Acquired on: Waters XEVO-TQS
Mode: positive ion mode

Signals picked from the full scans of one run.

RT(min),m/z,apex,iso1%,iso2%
12.24,711.334,7.8e6,-,-
12.24,686.819,7.5e6,-,-
12.24,555.088,7.4e6,-,-
12.29,488.197,8.2e6,-,-
12.29,533.645,6.7e6,-,-
12.34,180.663,1.1e7,-,-
12.34,584.853,8.4e6,-,-
12.34,534.669,7.4e6,-,-
12.39,555.152,8.1e6,-,-
12.39,488.453,6.8e6,-,-
12.45,140.329,1.1e7,-,-
12.45,584.725,1.0e7,-,-
12.50,585.045,7.1e6,-,-
12.50,511.113,7.0e6,-,-
12.55,528.588,9.2e6,-,-
12.55,460.608,8.3e6,-,-
12.55,562.578,7.7e6,-,-
12.61,797.999,8.9e6,-,-
12.66,606.360,8.8e6,-,-
12.66,334.820,8.5e6,-,-
12.71,540.046,8.7e6,-,-
12.71,540.750,7.2e6,-,-
12.76,180.727,1.1e7,-,-
12.76,181.303,1.1e7,-,-
12.76,570.579,7.4e6,-,-
12.76,562.065,7.2e6,-,-
12.82,665.696,1.0e7,-,-
12.82,797.935,7.9e6,-,-
12.82,570.131,7.9e6,-,-
12.87,628.379,1.0e7,-,-
12.87,495.878,8.5e6,-,-
12.92,628.507,7.6e6,-,-
12.92,539.982,7.5e6,-,-
12.92,570.195,7.0e6,-,-
12.97,460.543,8.6e6,-,-
12.97,496.390,8.0e6,-,-
12.97,496.070,7.2e6,-,-
12.97,797.871,6.9e6,-,-
13.03,325.921,8.9e6,-,-
13.03,606.616,7.3e6,-,-
13.08,496.262,9.5e6,-,-
13.08,473.858,6.9e6,-,-
13.13,562.129,1.0e7,-,-
13.13,606.488,9.4e6,-,-
13.13,583.893,8.3e6,-,-
13.13,798.575,7.6e6,-,-
13.13,754.538,7.4e6,-,-
13.24,445.757,9.1e6,-,-
13.24,570.579,7.6e6,-,-
13.29,430.457,7.5e6,-,-
13.29,430.329,7.0e6,-,-
13.34,180.599,8.5e6,-,-
13.34,797.999,7.5e6,-,-
13.40,606.424,9.1e6,-,-
13.40,539.918,8.9e6,-,-
13.40,239.754,8.0e6,-,-
13.40,511.113,7.2e6,-,-
13.45,527.948,7.7e6,-,-
13.45,752.362,7.1e6,-,-
13.50,487.941,8.6e6,-,-
13.50,496.390,8.5e6,-,-
13.50,518.090,7.7e6,-,-
13.56,496.454,9.0e6,-,-
13.56,628.443,8.4e6,-,-
13.56,540.046,7.5e6,-,-
13.61,798.447,8.5e6,-,-
13.61,562.578,8.2e6,-,-
13.61,628.507,7.8e6,-,-
13.61,584.789,7.7e6,-,-
13.66,578.708,7.2e6,-,-
13.71,488.069,8.3e6,-,-
13.77,334.820,9.0e6,-,-
13.82,430.265,8.8e6,-,-
13.82,628.251,7.9e6,-,-
13.82,561.873,7.8e6,-,-
13.87,540.686,7.2e6,-,-
13.92,534.669,6.7e6,-,-
13.98,539.982,8.3e6,-,-
13.98,599.191,7.7e6,-,-
13.98,570.195,7.1e6,-,-
14.03,665.696,8.8e6,-,-
14.03,583.893,7.7e6,-,-
14.08,583.957,9.1e6,-,-
14.08,628.379,8.7e6,-,-
14.08,490.565,8.6e6,-,-
14.08,488.133,8.2e6,-,-
14.08,496.134,8.1e6,-,-
14.08,473.986,8.1e6,-,-
14.14,628.315,1.0e7,-,-
14.14,570.131,7.7e6,-,-
14.24,445.757,7.5e6,-,-
14.29,539.854,8.1e6,-,-
14.29,628.699,7.5e6,-,-
14.40,540.942,6.7e6,-,-
14.50,570.323,7.9e6,-,-
14.50,798.511,7.2e6,-,-
14.56,445.693,7.3e6,-,-
14.61,460.608,8.3e6,-,-
14.61,752.362,7.3e6,-,-
14.77,430.329,9.9e6,-,-
